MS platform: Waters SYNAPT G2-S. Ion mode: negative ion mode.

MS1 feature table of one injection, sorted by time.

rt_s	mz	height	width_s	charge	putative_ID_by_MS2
373	377.180	2.1e4	16	1
373	387.200	1.3e4	24	1
373	477.232	1.3e4	16	-
373	361.149	1.3e4	20	-
373	464.299	1.0e4	42	1
373	411.163	1.0e4	24	1
373	431.226	1.0e4	16	1
373	537.231	7.7e3	29	-
373	403.159	7.4e3	20	1
373	399.162	4.1e3	16	-
373	285.169	3.0e3	16	-
373	336.147	3.0e3	16	-
376	539.247	2.5e6	12	1
376	431.190	2.4e4	25	1
376	239.092	1.8e4	12	-
376	607.234	1.7e4	24	-
376	509.236	1.5e4	20	-
376	521.236	6.5e3	12	-
376	447.222	6.2e3	17	1
376	179.107	5.4e3	17	-
376	359.134	4.8e3	17	-
376	473.200	3.1e3	45	-
380	462.175	8.3e4	25	1
380	425.179	5.3e4	12	-
380	389.180	4.8e4	16	1
380	267.123	4.6e4	16	-
380	213.149	1.7e4	16	-
380	357.099	1.7e4	29	-
380	503.248	1.2e4	16	-
380	253.144	9.5e3	12	-
380	527.282	8.4e3	36	-
380	257.139	7.3e3	29	-
380	293.149	6.9e3	29	-
380	477.211	5.9e3	41	-
380	287.149	5.7e3	16	-
380	289.105	5.1e3	17	-
380	357.154	3.4e3	12	-
380	481.131	2.8e3	20	-
385	433.207	2.2e5	17	1
385	327.144	6.7e4	17	1
385	213.113	2.9e4	17	-
385	273.170	2.7e4	17	1
385	455.189	2.4e4	17	1
385	341.123	2.3e4	13	-
385	385.149	1.5e4	29	-
385	538.232	3.9e3	29	-
385	405.175	3.7e3	29	-
385	429.194	3.6e3	52	-
385	209.118	3.2e3	37	-
385	151.113	3.1e3	21	-
388	481.243	2.1e5	17	1	C25H37O9-
388	165.092	3.8e4	17	-
388	283.166	2.2e4	13	-
388	523.253	2.2e4	25	1
388	305.160	1.8e4	17	-
388	511.253	1.5e4	17	-
388	271.121	1.4e4	21	-
388	319.138	1.0e4	29	-
388	286.144	9.1e3	21	-
388	155.108	6.5e3	24	-
388	453.175	6.3e3	17	-
388	255.160	6.1e3	22	-
388	371.171	5.6e3	22	-
388	469.169	5.5e3	17	-
388	145.062	5.0e3	34	-
388	499.216	4.7e3	17	-
388	359.171	4.0e3	22	-
388	299.149	3.9e3	22	-
388	293.138	3.4e3	33	-
393	269.139	3.0e4	17	-
393	373.149	2.2e4	21	-
393	377.217	1.0e4	22	1
393	413.199	1.0e4	17	-
393	463.252	6.3e3	17	-
393	183.102	6.3e3	46	-
393	259.154	5.4e3	21	-
393	291.121	4.7e3	17	-
393	501.232	4.7e3	21	-
393	427.160	4.3e3	25	-
393	403.196	4.0e3	29	-
393	485.237	3.5e3	61	-
393	610.357	3.4e3	46	-
393	331.139	3.4e3	24	-
393	425.143	3.1e3	22	-
393	427.178	2.8e3	37	-
397	385.168	1.3e5	17	1
397	528.261	1.2e5	17	1	C26H42NO8S-
397	343.139	6.9e4	17	-
397	629.351	6.6e4	17	-
397	329.160	5.7e4	25	1
397	175.025	3.4e4	58	1
397	429.175	3.3e4	12	1
397	407.279	3.1e4	13	-
397	479.227	2.9e4	29	1
397	225.113	2.4e4	17	1
397	167.108	1.4e4	25	-
397	383.152	1.3e4	17	-
397	317.160	9.0e3	24	-
397	461.217	7.6e3	25	-
397	162.023	6.7e3	29	-
397	551.245	6.6e3	12	-
397	640.330	6.4e3	33	-
397	373.185	4.4e3	21	-
397	417.175	4.1e3	21	-
397	247.095	2.8e3	21	-
402	505.263	7.6e4	16	1
402	413.180	2.4e4	16	1
402	624.336	2.1e4	16	-
402	429.211	1.7e4	29	1
402	443.191	1.5e4	20	-
402	369.173	1.5e4	16	-
402	391.196	1.5e4	24	1
402	295.166	1.3e4	16	-
402	401.180	1.1e4	16	1
402	483.257	1.1e4	29	1
402	527.247	1.1e4	24	-
402	314.141	1.0e4	21	1
402	288.619	5.7e3	20	2
402	437.178	4.3e3	33	-
402	488.191	4.1e3	16	-
402	507.221	3.7e3	24	-
402	515.285	3.3e3	37	-
402	581.258	3.2e3	34	-
402	237.149	2.9e3	20	-
405	352.085	3.9e5	17	1	C16H18NO6S-
405	272.129	6.4e4	21	1	C16H18NO3-
405	305.160	3.2e4	17	-
405	441.175	2.2e4	25	-
405	113.025	2.2e4	54	-
405	463.232	2.1e4	17	-
405	201.113	1.3e4	20	-
405	231.051	7.4e3	29	-
405	387.201	7.0e3	17	-
405	643.367	6.9e3	17	-
405	215.129	6.6e3	25	-
405	232.059	6.4e3	29	2
405	581.295	4.8e3	21	-
405	157.123	4.6e3	12	-
405	181.123	4.0e3	20	-
405	281.138	3.9e3	25	-
405	315.181	3.1e3	20	-
409	583.310	4.4e4	16	-
409	227.129	3.5e4	12	-
409	525.268	2.6e4	37	-
409	193.035	1.9e4	16	-
409	249.112	1.3e4	12	-
409	411.126	1.0e4	29	-
409	459.221	8.9e3	25	1
409	405.212	4.8e3	25	-
414	407.279	2.0e5	17	-	C24H39O5-
414	297.181	3.3e4	17	-
414	435.222	3.0e4	24	1
414	427.196	2.5e4	20	1
414	405.263	1.9e4	12	-
414	481.207	1.8e4	20	1
414	467.264	9.0e3	17	-
414	457.205	7.7e3	34	-
414	183.103	7.2e3	17	-
414	419.191	6.3e3	20	-
414	273.170	5.9e3	17	-
414	462.284	4.5e3	25	-
414	441.139	4.1e3	13	-
414	445.207	3.8e3	17	-
414	299.186	3.2e3	54	-
417	331.176	1.4e6	17	1	C16H27O7-
417	613.358	2.8e5	17	-
417	567.315	3.9e4	17	-
417	399.163	2.9e4	25	-
417	415.196	2.8e4	33	1
417	509.274	2.8e4	17	1
417	367.139	1.7e4	29	-
417	565.300	1.0e4	17	1
417	473.241	1.0e4	25	-
417	239.129	7.6e3	17	-
417	333.155	5.8e3	22	-
417	313.165	4.9e3	17	-
417	495.222	4.8e3	29	-
417	625.356	4.0e3	41	-
417	239.076	3.2e3	22	-
417	339.180	2.9e3	12	-
422	511.290	4.7e5	13	-
422	417.212	1.6e5	17	1
422	345.155	1.0e5	17	-
422	461.238	3.4e4	17	1
422	238.077	2.5e4	25	2
422	624.337	2.3e4	17	-
422	439.195	1.7e4	17	-
422	169.123	1.4e4	25	-
422	469.225	1.1e4	17	-
422	483.220	5.2e3	17	-
422	497.274	4.1e3	25	-
422	413.142	3.9e3	17	-
422	330.137	3.1e3	24	-
422	402.194	2.9e3	17	-
426	528.262	1.9e5	12	1	C26H42NO8S-
426	443.154	1.8e5	12	1
426	367.158	1.4e5	17	1
426	550.243	3.0e4	20	1
426	465.136	2.6e4	12	-
426	627.372	2.5e4	17	1
426	229.145	2.5e4	17	-
426	245.067	1.4e4	24	2
426	343.175	1.3e4	20	1
426	298.144	9.6e3	29	-
426	223.134	9.5e3	12	-
426	251.128	5.5e3	29	-
426	641.352	4.0e3	20	-
426	464.236	3.6e3	29	-
426	283.155	3.3e3	20	-
426	311.168	2.8e3	37	1
431	465.247	8.5e5	12	1	C25H37O8-
431	455.226	9.3e4	16	1
431	413.216	6.0e4	16	1
431	533.233	3.4e4	12	-
431	241.144	2.0e4	16	-
431	389.180	1.3e4	24	-
431	463.252	9.7e3	29	-
431	539.283	5.6e3	16	1
431	351.162	4.2e3	29	1
431	443.227	3.6e3	46	-
431	263.127	2.9e3	24	-
434	224.061	4.7e4	29	2
434	487.252	1.7e4	17	1
434	345.191	1.4e4	24	1
434	592.346	1.0e4	29	-
434	225.060	7.0e3	25	2
434	499.288	3.8e3	17	1
434	353.232	3.1e3	20	-
438	378.100	3.6e4	12	-	C18H20NO6S-
438	509.273	1.1e4	17	-
438	607.345	8.4e3	20	1
438	333.191	6.8e3	29	1
438	297.169	3.8e3	15	-
438	357.190	3.4e3	20	1
443	369.173	3.8e5	12	1
443	446.289	6.6e4	25	-
443	471.240	4.9e4	20	1
443	489.268	4.0e4	17	1
443	511.253	2.8e4	17	1
443	419.226	2.6e4	13	1
443	183.139	8.9e3	17	-
443	514.274	6.3e3	20	-
443	347.206	5.6e3	28	1
446	431.227	1.9e4	17	-
446	567.315	1.8e4	20	-
446	315.180	9.8e3	17	-
446	447.255	2.9e3	20	-
451	493.278	9.3e3	17	-
451	347.170	9.3e3	12	-
451	445.242	8.7e3	32	-
451	471.258	4.0e3	33	1
451	359.206	3.5e3	24	1
451	469.242	3.0e3	25	1
454	441.211	3.0e4	17	1
454	395.206	1.7e4	20	1
454	227.128	1.3e4	17	-
454	411.200	6.8e3	20	-
454	453.210	4.3e3	24	-
454	427.214	3.8e3	13	-
459	513.269	1.7e4	15	-
459	288.619	4.8e3	41	2
459	535.251	3.1e3	32	-
463	421.225	7.8e3	20	1
463	373.186	5.8e3	16	-
463	253.144	5.4e3	15	-
479	397.222	2.5e4	13	-
482	325.183	2.5e4	33	1	C18H29O3S-
491	293.178	8.5e3	20	1
494	447.236	2.7e4	15	-
502	455.245	3.5e3	16	-
507	449.252	3.6e5	16	1
550	299.258	3.8e3	20	1
575	116.928	1.6e4	202	-
591	339.199	6.4e3	76	1	C19H31O3S-
599	100.934	5.8e3	180	-
615	355.157	1.3e4	16	1
615	381.172	3.3e3	16	-
623	144.923	3.3e3	124	1
651	383.188	3.6e4	16	1
659	265.147	1.6e4	28	1
662	297.152	5.3e3	43	1	C16H25O3S-
771	321.173	4.0e3	33	1
795	311.167	3.4e4	24	1	C17H27O3S-
799	248.960	2.8e4	24	-
799	112.986	2.4e4	20	-
799	416.881	3.5e3	28	-
799	636.816	3.3e3	12	1
799	788.763	3.3e3	12	-
807	190.928	4.9e3	13	-
815	116.928	4.3e4	16	-
815	134.895	4.1e3	260	-
815	238.077	2.9e3	20	2
819	224.061	5.7e3	23	2
830	145.931	9.0e3	44	-
830	235.926	4.1e3	51	1
830	101.941	3.3e3	48	-
835	352.852	4.0e3	36	-
